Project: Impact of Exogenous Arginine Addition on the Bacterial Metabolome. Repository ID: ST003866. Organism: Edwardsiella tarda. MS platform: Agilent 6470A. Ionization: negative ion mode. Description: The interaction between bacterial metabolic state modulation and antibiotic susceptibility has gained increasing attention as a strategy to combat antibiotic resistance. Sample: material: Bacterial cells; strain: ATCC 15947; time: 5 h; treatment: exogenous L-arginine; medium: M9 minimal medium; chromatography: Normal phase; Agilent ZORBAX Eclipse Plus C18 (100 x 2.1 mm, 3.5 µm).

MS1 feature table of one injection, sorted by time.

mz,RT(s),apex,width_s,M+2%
503.014,387,2.1e6,42,-
461.005,387,2.0e6,52,-
372.991,387,1.9e6,48,-
513.018,387,1.8e6,47,-
425.004,387,1.8e6,54,-
490.995,387,1.7e6,48,-
389.119,387,1.6e6,2,-
434.989,387,1.6e6,53,-
451.020,387,1.5e6,67,-
531.008,387,1.5e6,45,-
458.989,387,1.5e6,56,-
561.038,387,1.4e6,38,-
517.030,387,1.4e6,35,-
364.985,387,1.3e6,48,-
217.047,387,1.2e6,2,-
507.008,387,1.2e6,57,-
509.005,387,1.2e6,60,-
422.989,387,1.2e6,54,-
423.027,387,1.1e6,57,-
149.060,387,1.1e6,2,-
470.988,387,9.5e5,54,-
439.039,387,9.4e5,48,-
140.985,387,8.7e5,33,-
465.035,387,8.0e5,23,-
593.046,387,8.0e5,30,-
329.233,387,8.0e5,5,-
274.976,387,2.8e6,7,-
403.001,387,2.8e6,41,-
410.221,387,2.4e6,4,-
447.008,387,2.2e6,53,-
409.011,387,2.1e6,63,-
479.014,387,1.9e6,57,-
509.024,387,1.7e6,36,-
533.042,387,1.7e6,32,-
497.005,387,1.4e6,62,-
475.001,387,1.4e6,56,-
433.030,387,1.2e6,64,-
356.979,387,1.2e6,24,-
366.983,387,1.1e6,52,-
328.903,387,1.0e6,93,-
595.020,387,8.5e5,16,-
547.058,387,8.3e5,26,-
460.986,387,8.1e5,42,-
516.992,387,8.0e5,29,-
260.916,387,7.9e5,58,-
495.045,387,7.7e5,35,-
370.994,388,2.8e6,43,-
184.915,388,2.3e6,105,-
437.004,388,1.9e6,69,-
495.008,388,1.8e6,48,-
488.998,388,1.7e6,48,-
530.087,388,1.7e6,3,-
527.014,388,1.5e6,43,-
579.028,388,1.5e6,37,-
442.995,388,1.4e6,57,-
521.005,388,1.3e6,53,-
563.014,388,1.2e6,44,-
454.995,388,1.2e6,59,-
511.002,388,1.2e6,51,-
512.998,388,1.2e6,46,-
543.008,388,1.2e6,40,-
523.040,388,8.8e5,31,-
567.028,388,8.7e5,40,-
380.979,388,8.5e5,26,-
114.989,388,8.3e5,112,-
254.176,388,2.0e6,4,-
597.018,388,1.6e6,35,-
439.020,388,1.5e6,58,-
410.989,388,1.5e6,50,-
513.036,388,1.1e6,41,-
163.039,388,9.6e5,4,-
575.014,388,8.8e5,30,-
190.948,389,2.5e6,4,-
341.985,389,1.5e6,3,-
334.977,389,1.0e6,24,-
320.890,389,8.1e5,64,-
341.061,390,2.3e6,4,-
256.939,390,1.7e6,4,-
436.210,390,1.4e6,5,-
179.107,390,1.2e6,2,-
559.022,390,1.0e6,39,-
409.048,390,8.9e5,2,-
505.011,390,2.8e6,40,-
419.013,390,2.0e6,51,-
551.034,390,1.8e6,35,-
355.964,390,1.4e6,3,-
424.986,390,1.4e6,37,-
412.986,390,1.2e6,62,-
396.890,390,8.5e5,73,-
482.988,390,7.5e5,38,-
528.992,390,7.1e5,6,-
452.998,391,2.1e6,49,-
427.001,391,2.0e6,64,-
388.985,391,1.5e6,50,-
480.992,391,1.3e6,51,-
531.027,391,1.3e6,44,-
541.011,391,9.8e5,30,-
519.007,391,7.2e5,32,-
219.951,391,7.2e5,37,-
450.982,391,6.9e5,32,-
251.126,391,3.1e6,4,-
295.116,391,1.0e6,2,-
227.128,392,1.3e6,4,-
482.252,393,1.2e6,8,-
515.262,393,1.1e6,8,-
552.255,393,1.6e6,4,-
553.011,393,1.1e6,42,-
545.044,393,6.6e5,28,-
425.909,393,5.8e5,4,-
438.226,394,3.3e6,5,-
177.091,394,2.9e6,4,-
463.161,394,1.6e6,4,-
228.160,394,8.3e5,2,-
211.917,394,7.5e5,26,-
165.055,394,7.1e5,3,-
362.969,394,2.5e6,5,-
223.028,394,2.0e6,12,-
135.044,394,8.4e5,5,-
239.059,395,2.2e6,11,-
392.979,395,1.3e6,32,-
298.976,395,1.1e6,30,-
611.036,395,1.0e6,36,-
112.988,395,9.3e5,18,-
581.025,395,8.0e5,29,-
543.027,395,7.6e5,29,-
447.166,395,6.0e5,6,-
557.004,395,5.7e5,32,-
583.042,396,1.3e6,32,-
256.191,396,2.6e6,4,-
223.133,396,2.5e6,4,-
267.102,396,1.2e6,4,-
295.264,396,8.2e5,17,-
565.050,397,1.1e6,30,-
518.989,397,8.4e5,41,-
617.025,397,6.9e5,4,-
416.980,397,6.7e5,8,-
236.979,397,9.5e5,11,-
215.165,398,7.4e5,3,-
531.270,399,1.1e6,23,-
523.228,399,9.9e5,7,-
562.994,399,6.1e5,8,-
206.988,399,5.4e5,4,-
517.010,400,1.4e6,52,-
529.011,400,1.0e6,51,-
525.036,400,6.9e5,13,-
605.002,400,6.5e5,33,-
553.031,400,6.0e5,5,-
597.058,400,5.9e5,24,-
609.018,400,5.3e5,5,-
245.002,400,5.3e5,5,-
569.024,400,1.8e6,38,-
555.008,400,1.4e6,45,-
601.031,400,1.1e6,38,-
583.000,400,9.8e5,32,-
615.048,400,8.8e5,27,-
344.979,400,7.6e5,10,-
252.903,400,7.1e5,64,-
506.988,400,6.7e5,38,-
129.018,400,5.8e5,4,-
625.053,400,5.4e5,4,-
377.158,401,1.4e6,4,-
331.152,401,1.2e6,4,-
561.017,401,7.0e5,28,-
255.079,402,9.4e5,2,-
266.919,402,9.2e5,88,-
456.017,402,8.7e5,5,-
321.074,402,7.8e5,3,-
538.994,402,6.7e5,34,-
540.991,402,6.4e5,33,-
425.909,402,5.5e5,43,-
253.087,402,2.3e6,5,-
102.956,402,2.3e6,117,-
211.133,402,8.1e5,5,-
661.031,402,8.0e5,25,-
643.042,402,7.3e5,24,-
342.872,402,7.1e5,69,-
492.992,402,7.1e5,30,-
530.989,402,5.4e5,10,-
533.023,402,5.1e5,29,-
629.026,403,9.0e5,29,-
394.976,403,6.5e5,12,-
220.146,403,3.0e6,4,-
565.011,403,1.6e6,43,-
550.994,403,8.2e5,36,-
494.988,403,6.1e5,30,-
195.138,404,3.4e6,4,-
447.166,404,1.8e6,4,-
307.116,404,1.8e6,4,-
429.150,404,1.7e6,4,-
213.066,404,1.7e6,4,-
549.017,404,1.1e6,48,-
497.138,404,8.2e5,3,-
323.108,404,8.2e5,3,-
462.982,404,5.1e5,4,-
526.994,405,5.9e5,34,-
633.038,405,7.9e5,25,-
577.011,405,7.9e5,31,-
647.053,405,5.2e5,8,-
587.014,406,1.1e6,40,-
535.001,406,8.8e5,45,-
